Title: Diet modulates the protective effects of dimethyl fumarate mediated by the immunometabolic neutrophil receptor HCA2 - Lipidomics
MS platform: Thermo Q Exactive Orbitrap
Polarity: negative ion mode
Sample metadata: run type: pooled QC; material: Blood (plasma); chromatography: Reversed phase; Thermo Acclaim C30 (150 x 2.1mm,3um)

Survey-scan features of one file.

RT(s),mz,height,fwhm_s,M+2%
993,781.5105,4.0e5,10,41
993,736.6485,1.8e5,12,17
993,808.5219,1.8e5,10,93
993,706.6377,1.5e5,12,-
993,774.5289,1.4e5,12,-
993,940.7997,1.1e5,12,-
993,774.5604,1.1e5,10,59
993,1163.7540,1.0e5,20,29
993,892.4731,8.1e4,8,-
993,1340.2445,6.3e4,8,-
993,746.5422,6.1e4,8,-
993,771.4812,6.0e4,8,65
993,836.6525,6.0e4,17,-
993,676.7991,5.6e4,81,-
993,390.3749,4.8e4,8,-
993,904.5413,4.8e4,10,-
993,802.8199,4.4e4,34,-
993,622.8267,4.1e4,81,-
993,970.6155,3.9e4,10,-
993,1040.5143,3.9e4,10,-
996,872.6843,3.6e5,12,18
996,826.5976,3.5e5,10,14
996,885.7100,2.5e5,20,-
996,894.5851,1.7e5,10,-
996,962.5725,1.3e5,10,-
996,1030.5610,1.2e5,10,-
996,848.7007,1.1e5,16,-
996,729.5461,8.1e4,14,-
996,1330.2133,6.9e4,8,-
996,728.5396,6.4e4,12,-
996,692.6846,6.1e4,8,-
996,769.6488,5.8e4,8,-
996,554.8386,5.1e4,54,-
996,1166.5336,4.5e4,10,-
996,744.7873,4.2e4,34,-
996,972.5275,4.0e4,8,-
996,1033.7488,3.8e4,10,-
997,826.6800,4.0e5,12,15
997,900.6707,1.2e5,17,22
997,726.5643,1.1e5,5,-
